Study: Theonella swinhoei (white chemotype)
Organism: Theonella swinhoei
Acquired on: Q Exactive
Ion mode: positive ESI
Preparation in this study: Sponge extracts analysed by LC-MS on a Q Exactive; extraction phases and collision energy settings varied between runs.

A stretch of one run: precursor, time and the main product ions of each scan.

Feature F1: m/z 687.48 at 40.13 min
- 40-100%: 313.2732	402.2168	403.2149
- 10-40%: 157.0665	238.0241	239.2368	310.1595	311.1656	314.2766	328.1798	329.1772	347.1884	354.2692	385.2041	404.2179	405.2155	413.3080	458.2426
- 0-10%: 239.0221	241.0208	285.0089	299.0624	346.1912	353.2658	373.2516	387.2040	459.2418	461.2404

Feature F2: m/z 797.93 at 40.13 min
- 40-100%: 175.1329	323.0863	355.0693	401.2872
- 10-40%: 227.2002	231.1423	233.1745	279.0596	285.0096	295.2242	299.0612	307.2626	313.2733	339.2501	350.2574	350.7583	356.0683	357.0692	357.2603	359.0264	402.2911	463.2425	469.1624	523.4720	524.4750	795.5432
- 0-10%: 481.2537	551.5027

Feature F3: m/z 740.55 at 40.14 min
- 40-100%: 171.1379	227.2004
- 10-40%: 172.1412	199.1691	228.2038
- 0-10%: 200.1729	299.0623	309.2795

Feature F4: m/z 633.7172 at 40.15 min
- 40-100%: 175.1329	304.2606	353.2658
- 10-40%: 199.1692	233.1746	354.2682	502.4251
- 0-10%: 176.1363	234.1784	247.2425	251.1845	265.2517	282.2786	285.0102	287.0065	291.2155	299.0618	305.2642	307.2630	309.2263	309.2784	313.2721	354.3017	355.0677	356.0693	357.0669	503.4281	621.4186

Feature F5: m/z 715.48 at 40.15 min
- 40-100%: 310.1587	313.2734	329.1770
- 10-40%: 175.1328	212.0496	226.0651	227.2005	240.0803	254.0963	268.1118	283.2626	299.0619	308.1427	311.1642	312.1703	314.2765	330.1800	347.1876	355.0694	385.2024	403.2132
- 0-10%: 157.1228	233.1745	285.0089	309.1470	348.1902	358.2166	402.2074

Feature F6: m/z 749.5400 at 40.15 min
- 40-100%: 169.0260	175.1330	231.0627	285.0092	299.0609	313.2729	355.0695	371.2194
- 10-40%: 157.1222	177.1120	181.9544	182.9506	185.1898	187.0365	213.0525	229.2160	233.1738	251.1589	275.0881	307.2634	319.1150	356.0698	363.9414	459.2719	468.3835	470.4106	503.2655	747.5175

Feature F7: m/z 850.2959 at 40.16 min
- 40-100%: 233.1744	313.2734	402.2160
- 10-40%: 176.1364	234.1778	238.0246	239.2369	285.0098	291.2162	299.0618	310.1608	328.1791	355.0687	384.2050	447.2908	458.2415	505.3340	551.5022	563.3740	577.5154	621.4165	679.4586	737.4958	795.5388
- 0-10%: 309.2263	367.2690	389.2496	579.5322

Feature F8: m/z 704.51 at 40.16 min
- 40-100%: 169.0257	175.1329	285.0096	299.0613	313.2733	355.0701	373.2532	376.2799	702.4827
- 10-40%: 177.1119	185.1900	187.0363	213.0523	225.0432	231.0627	233.1745	239.2368	275.0878	307.2622	314.2764	335.2154	356.0695	357.0686	359.0283	371.2182	376.3177	459.2687	573.4630

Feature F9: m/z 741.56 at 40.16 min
- 40-100%: 171.1378	227.2003
- 10-40%: 172.1413	199.1691	228.2039
- 0-10%: 175.1329	200.1726	299.0621	309.2789	313.2732	355.0708

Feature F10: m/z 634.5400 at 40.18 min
- 40-100%: 175.1329	199.1692	304.2607	353.2659	502.4259
- 10-40%: 157.1222	233.1748	309.2780	354.2649	503.4284
- 0-10%: 133.0860	134.0811	135.1171	159.1376	176.1361	200.1726	234.1779	251.1855	285.0082	291.2159	299.0612	305.2652	313.2716	354.3018	355.0703	525.1841	621.4159

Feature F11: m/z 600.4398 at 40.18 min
- 40-100%: 175.1329	233.1747	270.2788
- 10-40%: 169.0261	176.1361	255.2314	271.2813	285.0090	299.0604	313.2726	355.0692
- 0-10%: 177.1122	187.0363	215.1649	227.2004	231.0625	234.1765	270.3109	282.2790	283.2614	286.0096	291.2164	300.0605	307.2619	309.2277	320.2538	367.2729	505.3340

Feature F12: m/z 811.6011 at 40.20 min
- 40-100%: 175.1329	233.1746	313.2735
- 10-40%: 171.0652	171.1379	176.1362	191.0914	223.1537	227.2007	282.2786	285.0093	291.2158	299.0614	300.0622	307.2629	310.1583	314.2779	355.0697	371.2645	484.4731	537.4882	563.3726	621.4187	679.4583	704.6046	737.5024	792.6566	793.6602

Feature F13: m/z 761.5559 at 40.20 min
- 40-100%: 313.2732	328.1801	329.1778
- 10-40%: 157.1222	175.1329	191.9824	227.2004	285.0090	299.0613	307.2629	310.1694	311.1669	313.2050	314.2764	330.1806	346.1907	347.1886	355.0695	384.2064	385.2042	402.2162	403.2143	405.2140
- 0-10%: 233.1744	239.2365	283.2615	300.0622	359.0277

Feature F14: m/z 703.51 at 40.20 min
- 40-100%: 175.1329	285.0089	299.0613	313.2734	355.0696	701.4796
- 10-40%: 157.1223	169.0260	177.1118	185.1904	187.0366	227.2007	229.2166	231.0626	233.1746	239.2373	275.0896	286.0087	300.0620	307.2628	314.2750	354.3009	356.0702	359.0280	363.9392	371.2191	373.2512	573.4661

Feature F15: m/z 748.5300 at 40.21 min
- 40-100%: 169.0261	175.1330	177.1122	187.0369	231.0628	251.1589	285.0082	313.2743	355.0703	746.5085
- 10-40%: 157.1225	185.1905	213.0524	229.2159	233.1743	257.0783	275.0881	299.0612	307.2627	319.1142	356.0693	371.2184	415.2445	416.2974	459.2691	468.3863	502.2696	505.2659

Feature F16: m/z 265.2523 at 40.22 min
- 40-100%: 57.0708	69.0706	81.0705	83.0862	95.0861	97.1016	109.1016	121.1014	135.1169
- 10-40%: 55.0551	59.0499	67.0549	71.0863	85.1018	93.0704	97.0652	98.9845	99.0808	107.0859	111.0808	111.1172	123.1172	137.1327	149.1326	163.1478	164.9844	247.2423	265.2526

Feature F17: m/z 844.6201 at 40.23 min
- 40-100%: 175.1327	231.1426	350.2574
- 10-40%: 228.9794	233.1746	247.2415	265.2520	282.2789	313.2736	350.7587	387.2413	403.2499	444.2531	457.2604	470.2685
- 0-10%: 223.0479	283.2853	285.0083	291.2156	299.0600	310.1949	313.2044	351.2596	355.0695	406.2150	416.1460	439.2484	517.2847

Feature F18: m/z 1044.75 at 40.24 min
- 40-100%: 310.1584	313.2732	329.1768
- 10-40%: 308.1401	311.1634	314.2760	347.1868	385.2032	402.2062	403.2110
- 0-10%: 226.0643	239.2366	240.0805	254.0964	266.0932	268.1121	282.2784	306.1268	309.1488	312.1718	330.1805	342.1479	358.2156	384.1961	567.4077	568.4102	623.4347	640.4399

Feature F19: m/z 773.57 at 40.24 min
- 40-100%: 175.1330	313.2733
- 10-40%: 169.0259	177.1123	233.1745	239.2366	282.2798	285.0093	299.0615	307.2631	355.0697	359.0273	427.3567
- 0-10%: 176.1362	213.0517	227.2002	257.2473	300.0612	310.1595	314.2761	328.1798	329.1775	350.2574	356.0690	505.3355	563.3730	679.4549	737.5021

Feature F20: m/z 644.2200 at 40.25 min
- 40-100%: 175.1328	233.1745	313.2733
- 10-40%: 133.0860	157.1223	176.1362	261.2210	299.0610	314.2763	621.4188
- 0-10%: 137.1064	149.0229	159.1378	169.0253	173.1174	177.1632	234.1777	239.2377	255.2316	257.2468	285.0083	291.2157	309.2275	355.0695	367.2669	447.2919	505.3338	563.3765

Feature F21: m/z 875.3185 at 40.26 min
- 40-100%: 233.1745	247.2419	265.2516	282.2787	285.0094	299.0612	313.2733	355.0697	577.5187
- 10-40%: 234.1779	291.2163	307.2635	328.1797	339.2880	356.0695	357.0677	359.0276	389.2492	447.2928	505.3357	563.3788	578.5180	603.5351	621.4205	679.4598	737.5037	795.5436	853.5870

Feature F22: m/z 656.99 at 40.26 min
- 40-100%: 149.0233	157.1222	175.1328	227.2004	231.1425	233.1744	299.0611	350.2574	525.1794	581.2425	582.2458
- 10-40%: 199.1688	223.0486	264.0650	285.0093	291.2160	300.0618	307.2625	313.2041	313.2732	337.0230	350.7590	355.0696	387.2416	393.0854	469.1157	526.1830	583.2487

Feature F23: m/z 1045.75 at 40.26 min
- 40-100%: 310.1585	313.2733	329.1769
- 10-40%: 240.0807	254.0959	308.1412	311.1634	314.2765	330.1797	347.1876	385.2027	402.2059	403.2119
- 0-10%: 226.0648	257.2471	268.1116	299.0619	309.1446	312.1702	342.1480	348.1906	358.2156	384.1940	386.2036	567.4063	568.4143	623.4326	640.4357

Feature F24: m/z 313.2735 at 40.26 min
- 40-100%: 57.0708	71.0863	85.1018	95.0861
- 10-40%: 57.0343	67.0549	69.0707	81.0705	83.0862	97.1015	109.1016	313.2739
- 0-10%: 55.0551	86.1051	89.0603	96.0892	103.0753	123.1170	137.1324	171.9294	176.0782	219.1664	257.2476

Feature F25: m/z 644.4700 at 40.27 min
- 40-100%: 175.1328	233.1746	313.2732
- 10-40%: 133.0860	157.1223	159.1381	261.2214	291.2159	314.2760
- 0-10%: 137.1066	169.0259	173.1174	176.1361	215.1636	234.1785	251.1847	257.2471	285.0089	299.0613	309.2272	349.2578	355.0702	367.2673	425.3103	447.2954	505.3319	563.3778	621.4176

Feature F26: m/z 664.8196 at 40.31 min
- 40-100%: 309.2785	313.2729	314.2766	354.2086
- 10-40%: 175.1329	239.2366	240.2402	282.2788	285.0090	299.0616	310.2821	315.2795	328.1800	329.1782	346.1907	355.2125	357.2606	359.0280	402.2167	403.2160	405.2142	407.2098	592.4388
- 0-10%: 157.1222	238.0238	247.2416	257.2476	355.0689

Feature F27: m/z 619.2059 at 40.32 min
- 40-100%: 175.1328	233.1746
- 10-40%: 299.0616	355.0690
- 0-10%: 173.1174	176.1366	215.1637	227.1998	231.1587	234.1777	247.2420	251.1851	265.2516	282.2783	285.0087	291.2155	307.2619	309.2269	313.2344	313.2737	318.9197	338.3409	349.2573	356.0686	367.2672	425.3100	505.3323	563.3732

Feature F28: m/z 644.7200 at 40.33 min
- 40-100%: 175.1329	233.1745	313.2734
- 10-40%: 157.1222	176.1365	261.2211	314.2762
- 0-10%: 159.1380	169.0265	173.1173	177.1120	187.0366	231.0626	234.1777	239.2355	251.1849	262.2243	285.0105	291.2167	299.0607	309.2252	355.0687	367.2672	389.2495	447.2910	505.3338	563.3761	621.4172

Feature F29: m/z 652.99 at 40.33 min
- 40-100%: 199.1692	227.2004	581.2425
- 10-40%: 200.1725	228.2038	309.2783	525.1799	582.2462	637.3051
- 0-10%: 233.1745	283.2626	285.0094	291.2159	299.0612	310.2820	313.2736	337.0228	355.0695	393.0858	469.1173	526.1837	638.3095

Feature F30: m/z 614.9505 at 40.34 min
- 40-100%: 247.2417	265.2520	282.2786	283.2818
- 10-40%: 175.1325	177.1635	248.2450	266.2558	313.2733
- 0-10%: 170.1539	178.1669	184.1696	191.1789	192.1829	205.1944	212.2003	226.2162	233.1745	249.2484	284.2853	314.2766

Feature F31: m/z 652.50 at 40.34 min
- 40-100%: 171.1378	199.1691	227.2003	525.1797	581.2423
- 10-40%: 175.1328	200.1724	228.2037	309.2784	393.0859
- 0-10%: 157.1222	172.1411	233.1744	283.2636	285.0094	299.0617	310.2818	313.2733	320.2559	337.0230	355.0692	469.1168	637.3047

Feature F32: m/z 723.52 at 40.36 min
- 40-100%: 171.1379	227.2003
- 10-40%: 199.1691	228.2038
- 0-10%: 167.0339	172.1411	175.1331	200.1730	704.5998

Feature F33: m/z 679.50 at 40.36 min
- 40-100%: 313.2733
- 10-40%: 171.1379	227.2003	239.2367	314.2765
- 0-10%: 199.1692	221.2263	228.2038	231.1425	240.2401	257.2473	315.2795	350.2574

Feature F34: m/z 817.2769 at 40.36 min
- 40-100%: 485.3444
- 10-40%: 175.1328	486.3477
- 0-10%: 233.1744	247.2418	265.2524	282.2788	285.0091	299.0608	307.2625	313.2730	314.2763	355.0693	359.0276	487.3509	505.3351	516.2853	581.2421	679.4607	795.5436

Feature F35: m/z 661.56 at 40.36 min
- 40-100%: 313.2733
- 10-40%: 239.2367	257.2472	314.2766
- 0-10%: 137.1325	149.0233	175.1329	221.2260	233.1742	240.2402	258.2507	315.2803	328.1795	402.2177

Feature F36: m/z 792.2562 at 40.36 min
- 40-100%: 171.0651	175.1329	191.0913	233.1746	299.0613	313.2739	355.0697
- 10-40%: 169.0260	177.1120	184.0732	189.0756	207.0864	225.0967	239.2367	247.2417	282.2787	285.0093	291.2153	300.0622	307.2624	314.2768	356.0702	359.0275	363.9405	521.4554	523.4706	537.4866	549.4885

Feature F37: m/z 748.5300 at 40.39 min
- 40-100%: 169.0259	175.1328	177.1120	231.0622	251.1582	275.0889	307.2619	355.0694	416.2960	746.5084
- 10-40%: 157.1221	185.1898	187.0367	213.0519	229.2158	233.1747	257.0787	260.1627	285.0092	299.0609	313.2730	356.0690	359.0276	363.9403	415.2446	416.7975	468.3796	501.3074

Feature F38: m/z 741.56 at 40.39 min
- 40-100%: 171.1378	227.2003
- 10-40%: 172.1412	199.1691	228.2036
- 0-10%: 200.1725

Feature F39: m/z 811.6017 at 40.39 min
- 40-100%: 175.1329	233.1744	313.2739	482.3358
- 10-40%: 171.0650	171.1377	189.0759	191.0914	207.0862	223.1533	225.0966	227.2003	285.0088	299.0610	307.2630	310.1581	314.2761	354.1986	355.0693	371.2648	482.8368	483.3417	616.5519	679.4583	704.6064	748.6279	792.6553	793.6560

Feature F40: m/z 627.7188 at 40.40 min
- 40-100%: 175.1328	282.2786	313.2733	355.0694
- 10-40%: 223.0635	227.2002	233.1743	239.2368	247.2419	265.2521	285.0092	299.0611	356.0695	359.0277
- 0-10%: 176.1363	177.1636	224.0633	225.0423	228.2034	268.9767	283.2576	286.0095	287.0064	291.2163	300.0624	357.0689	360.0284	361.0255

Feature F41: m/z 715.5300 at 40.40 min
- 40-100%: 310.1587	313.2733	329.1773	347.1874
- 10-40%: 175.1327	212.0493	226.0649	227.2006	240.0803	254.0955	268.1121	283.2623	285.0095	299.0612	307.2636	308.1425	311.1641	314.2769	330.1798	385.2011	402.2052	403.2117
- 0-10%: 157.1224	185.9975	312.1693	348.1912	355.0702	358.2144

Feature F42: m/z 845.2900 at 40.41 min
- 40-100%: 175.1329	282.2787	350.2574	403.2507	444.2530	457.2607
- 10-40%: 228.9792	231.1426	233.1746	247.2418	265.2524	283.2837	310.1949	313.2731	350.7590	371.2234	385.2409	387.2409	406.2159	416.1467	439.2500	445.2558	458.2634	470.2690	516.2851	517.2827
- 0-10%: 294.1634	313.2048

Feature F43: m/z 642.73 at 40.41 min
- 40-100%: 157.1223	175.1329	313.2733
- 10-40%: 133.0861	176.1363	233.1745	261.2209	299.0613
- 0-10%: 149.0236	159.1380	169.0260	173.1177	177.1128	177.1633	187.0365	231.0627	234.1777	247.2411	251.1849	282.2788	283.2619	285.0097	291.2150	309.2265	314.2761	355.0695	505.3329	621.4166

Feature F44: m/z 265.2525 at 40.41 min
- 40-100%: 57.0707	69.0706	81.0705	83.0862	95.0861	97.1017	109.1015	121.1015
- 10-40%: 55.0551	59.0500	67.0550	71.0863	79.0549	85.1018	93.0705	97.0654	98.9846	99.0814	107.0859	111.0808	111.1170	123.1171	135.1170	149.1326	163.1482	164.9843	247.2422	265.2522

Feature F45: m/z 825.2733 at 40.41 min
- 40-100%: 175.1330	233.1744	313.2739
- 10-40%: 239.2365	283.2624	285.0093	299.0614	307.2635	314.2769	327.2538	355.0699	359.0277	551.5029	552.5062	823.6118
- 0-10%: 173.1174	176.1362	227.2002	291.2162	300.0609	311.2569	356.0696	363.1710	470.4093	516.2855	517.2827	523.4730	549.4885

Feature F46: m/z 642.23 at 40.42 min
- 40-100%: 157.1222	175.1329	233.1745	313.2734
- 10-40%: 133.0861	261.2212	291.2164	299.0613
- 0-10%: 135.1170	159.1381	169.0260	176.1364	177.1640	187.0365	227.1999	247.2410	251.1849	255.2321	282.2790	285.0094	307.2626	314.2765	355.0690	425.3111	447.2914	505.3335	563.3742	621.4188

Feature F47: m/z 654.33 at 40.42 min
- 40-100%: 171.1379	227.2003
- 10-40%: 172.1412	199.1692	228.2039	525.1798	581.2426	582.2464
- 0-10%: 175.1328	200.1731	229.2063	231.1431	233.1745	309.2790	337.0226	350.2578	393.0857	469.1183	517.2834	526.1826	583.2495	637.3035

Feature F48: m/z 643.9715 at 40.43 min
- 40-100%: 233.1746	261.2208	313.2732
- 10-40%: 187.0363	234.1780	251.1847	282.2792	285.0093	291.2180	299.0613	309.2267	314.2759	355.0706	367.2682	505.3308	563.3719	621.4153
- 0-10%: 177.1120	177.1636	227.1988	231.0629	239.2367	255.2311	257.2461	262.2237	307.2633	359.0251	447.2901

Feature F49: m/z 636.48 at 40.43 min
- 40-100%: 171.1379	227.2004	525.1798
- 10-40%: 157.1223	172.1411	175.1328	199.1691	228.2039	233.1744	337.0230	353.2658	393.0858	469.1172	502.4246	526.1821	581.2427	582.2463
- 0-10%: 147.1168	239.0461	291.2156	299.0617	304.2605	309.2792	354.2607	354.3077	394.0888	470.1201	503.4252

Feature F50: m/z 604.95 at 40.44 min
- 40-100%: 175.1329	233.1745
- 10-40%: 199.1693	247.2414	282.2794	285.0085	299.0616	307.2631	309.2787	313.2741	355.0685
- 0-10%: 173.1172	176.1365	177.1123	179.1064	197.1535	227.2006	234.1777	265.2520	291.2157	309.2268	310.2801	356.0692	441.3205	473.1267	505.3328	512.2805	563.3748

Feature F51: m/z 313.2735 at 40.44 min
- 40-100%: 57.0707	71.0863	85.1018	95.0861
- 10-40%: 57.0344	67.0548	69.0707	81.0706	83.0862	89.0603	97.1015	109.1015	123.1168	313.2738
- 0-10%: 55.0551	58.0740	72.0898	86.1053	91.0553	103.0756	111.1166	137.1330	257.2481	290.9809	303.8889
